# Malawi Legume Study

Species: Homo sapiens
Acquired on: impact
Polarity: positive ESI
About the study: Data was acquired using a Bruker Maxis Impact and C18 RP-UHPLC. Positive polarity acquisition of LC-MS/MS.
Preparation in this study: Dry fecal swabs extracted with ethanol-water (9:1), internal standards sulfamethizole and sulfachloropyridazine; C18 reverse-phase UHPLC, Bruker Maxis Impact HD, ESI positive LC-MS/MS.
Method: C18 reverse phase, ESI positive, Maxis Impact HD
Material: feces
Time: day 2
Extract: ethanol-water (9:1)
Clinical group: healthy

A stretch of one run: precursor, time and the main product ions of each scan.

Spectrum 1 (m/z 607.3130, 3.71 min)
         ProductMz  RelativeIntensity
           115.089                  3
           166.086                  4
           234.119                  3
           299.143                  6
           301.153                 11
           311.159                  3
           315.109                  3
           315.132                  8
           317.148                100
           318.150                 15
           319.164                  3
           324.151                  3
           339.326                  3
           358.179                 12
           359.174                  4
           360.171                  4
           405.191                  4
           414.086                  4
           432.060                  3
           464.226                  3
           482.229                 10
           494.209                  3
           524.039                  3
           568.354                  3
           591.312                  3
           605.306                  3
           605.343                  5
           607.315                 37

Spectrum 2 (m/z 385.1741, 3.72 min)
         ProductMz  RelativeIntensity
            81.037                  7
            84.082                  8
           112.094                  7
           123.047                  7
           124.075                 20
           138.091                  6
           162.096                  8
           166.096                  7
           192.074                  7
           209.071                  7
           223.039                  6
           278.112                  7
           297.018                  7
           299.084                  7
           310.165                  8
           318.026                  7
           319.018                  6
           321.203                  7
           324.146                 11
           326.129                 16
           327.120                  9
           361.698                  7
           369.141                  9
           375.758                  6
           378.226                  8
           379.253                  7
           383.220                  8
           385.173                100

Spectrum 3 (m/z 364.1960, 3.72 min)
         ProductMz  RelativeIntensity
           113.908                  8
           136.058                 10
           155.097                  9
           176.111                 10
           199.084                 10
           201.134                 12
           215.117                 11
           229.133                 61
           230.137                 22
           240.104                 13
           242.105                 15
           243.108                 13
           245.133                  8
           257.129                100
           258.129                 45
           259.140                 10
           271.144                 15
           299.093                  9
           299.138                 80
           300.146                 17
           302.205                  8
           317.152                 45
           329.195                  9
           335.124                  8
           342.047                  8
           345.186                 24
           346.182                 12
           364.195                 16

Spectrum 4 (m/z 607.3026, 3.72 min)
         ProductMz  RelativeIntensity
           124.075                 11
           154.004                 10
           185.080                 11
           193.072                 11
           198.024                 10
           229.137                 13
           261.161                 10
           301.155                 19
           317.151                100
           318.120                 10
           318.154                 37
           327.143                 25
           343.162                 11
           358.175                 16
           359.165                 31
           379.176                 13
           385.039                 13
           400.933                 12
           443.264                 11
           454.093                 11
           456.198                 15
           472.076                 11
           482.233                 23
           483.261                 11
           505.213                 11
           510.543                 17
           597.230                 11
           605.290                 15

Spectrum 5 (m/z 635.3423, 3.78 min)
         ProductMz  RelativeIntensity
           145.049                  8
           297.132                  8
           298.127                  7
           299.140                 11
           301.143                 11
           313.164                  8
           333.167                 10
           337.203                  8
           353.108                  7
           357.142                 20
           358.157                 16
           359.169                  9
           360.163                  7
           385.201                  7
           386.179                  8
           387.195                100
           388.198                 20
           406.219                  9
           451.192                  9
           464.221                 23
           465.186                  8
           465.233                 13
           466.229                  7
           499.746                  7
           510.266                 12
           511.273                 23
           512.264                  9
           589.305                 23

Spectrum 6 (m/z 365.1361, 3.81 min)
         ProductMz  RelativeIntensity
            89.058                  9
            95.089                  8
           107.085                  7
           124.073                 14
           125.078                  8
           130.074                  7
           152.084                  9
           162.079                  7
           166.089                 16
           183.109                  7
           214.128                  7
           215.092                  8
           242.138                  9
           254.134                 11
           299.135                  7
           323.125                  8
           324.144                 10
           328.845                  7
           335.210                 10
           341.691                  8
           343.199                  7
           345.164                  7
           347.784                  7
           350.263                  7
           362.657                  7
           363.168                 10
           363.197                 16
           365.137                100

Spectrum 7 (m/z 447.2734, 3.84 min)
         ProductMz  RelativeIntensity
           124.075                 10
           158.008                  8
           163.074                  9
           175.092                  9
           176.101                 10
           182.093                  8
           198.027                  8
           253.039                 17
           255.133                  9
           267.065                 10
           277.033                  8
           285.139                 10
           290.094                  8
           298.135                  9
           300.095                  8
           315.091                 10
           325.148                  8
           337.109                 12
           344.963                  9
           360.104                  8
           371.099                  9
           401.115                  9
           408.038                  8
           415.165                 10
           427.206                  8
           439.250                 12
           439.731                  8
           447.267                100

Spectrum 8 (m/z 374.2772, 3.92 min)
         ProductMz  RelativeIntensity
            95.086                  3
           107.084                  3
           119.088                  3
           133.101                  5
           143.086                  3
           145.103                  5
           147.116                  5
           157.102                  3
           159.117                  9
           161.134                  5
           171.115                  6
           173.130                  3
           175.150                  3
           187.146                  4
           199.149                  6
           213.164                 10
           221.157                  3
           245.155                  4
           247.173                  4
           261.187                  3
           273.186                  4
           313.214                  5
           319.244                  4
           337.255                  6
           355.264                100
           356.266                 27
           357.265                  3
           374.278                  8

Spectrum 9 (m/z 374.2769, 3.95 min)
         ProductMz  RelativeIntensity
           105.072                  3
           119.084                  3
           131.086                  4
           145.101                  6
           147.120                  4
           156.092                  4
           161.134                  4
           167.105                  5
           173.133                  5
           175.146                  3
           185.135                  5
           187.149                  3
           189.166                  4
           195.131                  3
           199.153                  7
           211.138                  5
           213.160                  8
           227.185                  4
           231.173                  4
           241.192                  4
           245.154                  4
           247.170                  5
           261.188                  4
           337.255                  5
           355.263                100
           356.267                 34
           357.277                  4
           374.276                  8

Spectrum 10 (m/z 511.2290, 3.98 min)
         ProductMz  RelativeIntensity
            87.047                  9
            99.988                  9
           126.088                 10
           143.124                  8
           149.094                  8
           165.087                  8
           215.113                  9
           228.100                  9
           253.131                  8
           266.111                 16
           276.994                  9
           297.116                 15
           309.257                  8
           324.121                  8
           339.123                  9
           364.723                 12
           378.078                  9
           403.824                  9
           408.177                 10
           413.210                 14
           413.266                100
           414.271                 19
           431.277                 42
           432.285                 14
           433.086                  8
           508.364                 10
           509.311                 10
           509.617                 13

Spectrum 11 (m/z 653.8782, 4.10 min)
         ProductMz  RelativeIntensity
            89.057                 15
           117.088                  8
           122.067                  6
           124.082                 18
           133.084                 39
           146.094                 10
           155.103                  7
           166.097                  8
           167.072                  6
           177.111                 29
           199.127                 14
           222.145                  7
           227.097                  7
           263.085                  7
           270.847                  8
           283.168                  6
           287.180                  6
           297.691                  6
           324.174                  6
           337.107                100
           338.104                 10
           342.194                  7
           347.190                  8
           351.874                  8
           358.178                  9
           403.123                  7
           480.234                  7
           506.428                  6

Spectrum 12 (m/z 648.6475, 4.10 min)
         ProductMz  RelativeIntensity
            89.057                 10
           113.058                  8
           133.087                 32
           144.070                 11
           146.092                  8
           177.113                 22
           219.059                  8
           221.142                  8
           223.146                 10
           224.075                 11
           238.971                  9
           243.121                  7
           243.151                  8
           274.129                  9
           279.123                  8
           289.159                 16
           302.168                  8
           303.167                  8
           331.159                  8
           337.105                100
           338.118                 17
           339.129                 12
           397.165                 12
           438.206                  9
           454.748                 10
           505.255                  9
           532.901                  8
           645.299                 11

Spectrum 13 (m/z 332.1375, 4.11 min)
         ProductMz  RelativeIntensity
            77.040                  5
            97.102                  5
           105.035                  7
           109.060                  5
           125.082                  5
           132.088                  6
           136.012                  4
           148.072                  5
           149.061                100
           150.064                  5
           181.156                  5
           207.134                  6
           207.182                  6
           214.149                  5
           215.115                  8
           223.134                  7
           232.884                  5
           268.964                  5
           269.232                  5
           289.156                  5
           291.789                  7
           299.138                  6
           306.087                  5
           311.118                  5
           314.110                  5
           323.139                 10
           326.819                  6
           330.089                  5

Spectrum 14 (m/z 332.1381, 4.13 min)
         ProductMz  RelativeIntensity
            97.059                  8
           121.099                  7
           138.088                  9
           149.023                  8
           149.061                100
           150.060                 10
           153.019                 11
           154.064                  8
           165.025                  6
           173.046                  8
           173.118                  7
           187.216                  8
           219.114                  7
           232.096                  8
           242.056                  6
           247.024                  6
           258.065                  8
           260.097                  9
           267.047                  8
           278.244                  7
           279.228                  6
           292.164                 11
           294.136                  7
           300.145                 11
           301.120                 10
           303.183                  9
           322.133                  8
           323.134                 27

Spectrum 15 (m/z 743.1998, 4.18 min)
         ProductMz  RelativeIntensity
            80.056                 27
            89.058                 64
           117.087                 11
           122.064                 10
           133.087                100
           144.078                 11
           146.098                 24
           166.089                 10
           177.112                 57
           195.138                 10
           196.971                  8
           199.122                  9
           221.140                 61
           232.135                 10
           259.113                 12
           265.175                 13
           271.145                 14
           301.076                  9
           324.699                  9
           337.111                 21
           343.161                 14
           391.139                 15
           392.167                  8
           476.709                 11
           600.315                 12
           638.953                 12
           680.640                  9
           709.501                 11

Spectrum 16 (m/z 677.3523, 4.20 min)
         ProductMz  RelativeIntensity
           102.064                  9
           131.066                 12
           141.000                 10
           249.111                  9
           295.155                  8
           303.172                 12
           309.161                 14
           317.149                  8
           337.102                 27
           337.159                 19
           340.924                 11
           345.185                  8
           365.140                 23
           367.168                 12
           373.187                  8
           379.158                 21
           395.162                 33
           397.172                100
           398.176                 18
           406.226                 16
           520.243                 19
           554.180                  9
           645.323                 91
           646.329                 42
           647.334                 17
           673.959                  8
           674.596                  8
           675.288                  9

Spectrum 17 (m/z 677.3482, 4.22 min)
         ProductMz  RelativeIntensity
           166.020                 13
           215.141                 11
           218.077                 16
           236.912                 11
           281.151                 15
           337.107                 31
           339.174                 13
           365.132                 13
           366.154                 11
           379.159                 17
           390.191                 11
           395.159                 38
           396.155                 14
           397.182                 31
           398.177                 27
           502.220                 15
           520.237                 32
           521.253                 23
           578.014                 11
           610.857                 11
           645.273                 12
           645.329                100
           646.328                 33
           647.285                 12
           647.346                 13
           666.751                 11
           673.376                 12
           673.823                 12

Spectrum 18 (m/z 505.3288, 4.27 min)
         ProductMz  RelativeIntensity
            80.055                 13
            89.057                  7
           102.068                  9
           117.093                  6
           124.081                 11
           126.045                  5
           127.146                  5
           133.086                 22
           134.093                  7
           137.064                 12
           144.077                  7
           146.095                  5
           161.077                  5
           166.090                  6
           168.106                  7
           177.114                 15
           181.089                  8
           188.103                  7
           189.050                  5
           196.087                  8
           210.112                 11
           213.800                  5
           219.911                  6
           277.097                  5
           298.145                  5
           313.163                  5
           401.148                  5
           505.332                100

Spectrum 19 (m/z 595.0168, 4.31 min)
         ProductMz  RelativeIntensity
            80.055                 20
            87.043                 12
            89.059                 77
           102.067                 36
           111.073                  5
           117.091                  7
           124.080                 51
           133.085                100
           134.088                  8
           146.093                 39
           155.099                 27
           166.091                 10
           168.105                 17
           175.094                  5
           177.112                 71
           178.114                  5
           188.104                 11
           190.119                 10
           199.125                 17
           210.116                  5
           221.137                 31
           243.151                 10
           265.162                  7
           298.168                  6
           343.163                 14
           344.166                 10
           591.313                  5
           592.322                 10

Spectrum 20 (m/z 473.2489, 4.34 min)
         ProductMz  RelativeIntensity
            89.057                  6
            95.083                  4
           102.061                  5
           124.077                  5
           133.085                 10
           135.104                  6
           147.114                  6
           149.101                  3
           149.134                  6
           155.102                  3
           161.132                  6
           177.117                  3
           181.119                  3
           189.160                  2
           195.137                 10
           215.177                  3
           221.151                  3
           230.201                  3
           267.016                  3
           275.205                  4
           278.029                  3
           357.272                100
           358.279                 25
           359.280                  8
           367.127                  3
           375.282                 10
           376.285                  4
           473.251                  3

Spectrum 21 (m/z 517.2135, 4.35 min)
         ProductMz  RelativeIntensity
            87.041                  6
            89.053                  5
           102.068                  7
           133.081                 13
           137.058                  6
           142.937                100
           144.931                 11
           166.086                  7
           177.118                  7
           210.114                  5
           216.778                  6
           221.155                  5
           231.106                  5
           232.126                  6
           234.127                  7
           235.057                  5
           238.037                  5
           320.959                  5
           356.203                  5
           395.172                  6
           407.998                  5
           417.166                  5
           482.268                  5
           500.781                  5
           512.141                  5
           514.374                  7
           515.308                  6
           517.209                 24

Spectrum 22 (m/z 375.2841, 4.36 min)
         ProductMz  RelativeIntensity
           127.073                  8
           145.096                 18
           149.057                  8
           149.079                  8
           153.030                  8
           153.049                  8
           158.999                  9
           159.113                 14
           163.146                 13
           173.128                 15
           175.144                  8
           185.107                  8
           195.130                 24
           198.115                 10
           207.140                  9
           243.209                 10
           253.058                 12
           257.217                 25
           270.941                  8
           310.011                  9
           313.083                 10
           313.200                  9
           313.243                 11
           353.017                 11
           355.261                 20
           357.272                100
           358.275                 36
           373.267                  8

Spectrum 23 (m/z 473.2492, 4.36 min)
         ProductMz  RelativeIntensity
            83.086                  6
           105.069                  3
           133.082                  3
           147.115                  7
           149.131                  5
           161.129                  3
           167.097                  3
           175.117                  3
           175.150                  5
           177.111                  3
           195.136                  4
           201.162                  3
           203.143                  3
           207.132                  3
           243.177                  2
           247.160                  4
           258.083                  3
           265.137                  2
           275.203                  3
           289.209                  5
           339.265                  4
           357.217                  4
           357.274                100
           358.239                  3
           358.277                 21
           359.286                  3
           375.282                 11
           376.284                  3

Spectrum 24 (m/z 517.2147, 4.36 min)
         ProductMz  RelativeIntensity
           102.069                 11
           133.084                 34
           142.937                100
           144.073                 12
           163.149                  9
           171.107                  9
           177.109                 20
           178.120                  7
           188.101                 10
           201.170                  8
           207.052                  9
           218.105                  7
           221.114                  7
           271.209                  7
           277.095                  9
           278.093                  7
           283.168                  8
           299.815                 10
           320.183                  8
           335.207                  8
           357.271                  9
           358.280                 10
           364.011                  9
           365.146                  8
           473.681                  8
           515.115                  8
           515.378                  7
           517.218                 57

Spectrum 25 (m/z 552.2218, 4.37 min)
         ProductMz  RelativeIntensity
            80.054                  8
            87.042                  5
            89.059                 26
           102.068                 14
           107.073                  5
           124.080                 22
           133.084                 28
           155.099                 11
           164.107                  5
           168.104                  5
           177.111                 14
           190.117                  6
           221.137                  6
           395.221                 26
           396.228                  5
           413.228                 62
           414.234                 11
           431.242                 29
           449.256                  5
           493.184                 27
           494.185                  5
           511.196                 38
           512.202                 14
           529.208                100
           530.209                 30
           531.208                 15
           547.210                  6
           552.228                  6

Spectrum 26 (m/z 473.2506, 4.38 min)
         ProductMz  RelativeIntensity
            81.075                  2
           107.079                  3
           135.114                  3
           147.116                  4
           150.134                  2
           152.058                  3
           161.132                  6
           163.147                  7
           165.098                  3
           169.108                  2
           177.124                  4
           201.160                  2
           215.185                  3
           219.096                  2
           221.148                  5
           229.191                  3
           242.193                  3
           275.203                  3
           289.171                  2
           301.210                  2
           347.174                  3
           352.189                  2
           357.274                100
           358.279                 23
           359.273                  3
           375.286                 14
           376.292                  2
           471.334                  2

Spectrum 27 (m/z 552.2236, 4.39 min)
         ProductMz  RelativeIntensity
            80.054                  5
            89.060                 18
           102.067                 11
           124.079                 13
           133.084                 13
           146.093                  5
           177.105                  5
           199.125                  3
           210.114                  3
           215.182                  3
           226.120                  4
           357.265                  3
           395.221                 17
           396.227                  8
           413.231                 29
           414.235                  8
           431.242                 16
           449.250                  3
           493.188                 15
           494.196                  5
           511.199                 32
           512.198                  7
           529.207                100
           530.130                  3
           530.211                 39
           531.213                  7
           547.223                  4
           552.227                  6

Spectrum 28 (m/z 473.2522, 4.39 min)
         ProductMz  RelativeIntensity
           133.099                  5
           135.111                  3
           144.069                  2
           149.125                  4
           159.115                  4
           161.128                  4
           163.147                  4
           173.130                  2
           175.145                  6
           195.137                  2
           207.135                  3
           221.147                  2
           247.167                  3
           258.218                  3
           275.212                  3
           339.268                  3
           357.274                100
           358.280                 23
           375.193                  2
           375.286                 11
           376.281                  3
           471.515                  2

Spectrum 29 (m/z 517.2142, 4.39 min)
         ProductMz  RelativeIntensity
            80.053                 19
            87.046                  9
            89.059                  7
           130.081                  5
           133.084                 23
           142.936                100
           146.093                 12
           160.950                  7
           162.112                  8
           163.079                  5
           172.943                  5
           177.110                 15
           182.093                  6
           190.122                  7
           199.116                  7
           208.863                  7
           211.100                  5
           211.249                  6
           214.106                  5
           219.114                  9
           243.146                  6
           274.985                  6
           305.141                  5
           357.280                  7
           421.093                  5
           499.153                  7
           514.363                  8
           517.214                 60

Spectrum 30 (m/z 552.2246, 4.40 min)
         ProductMz  RelativeIntensity
            80.055                  4
            89.060                 11
           102.065                  3
           124.079                  4
           133.086                 11
           146.093                  5
           154.935                  3
           166.087                  5
           177.109                  4
           188.102                  4
           269.101                  3
           271.134                  4
           323.133                  4
           395.220                 18
           396.224                  3
           413.232                 30
           414.234                  8
           431.245                 12
           449.248                  4
           493.188                 20
           494.195                  4
           511.196                 25
           512.199                  7
           529.208                100
           530.212                 34
           531.212                  8
           547.221                  4
           552.223                  5
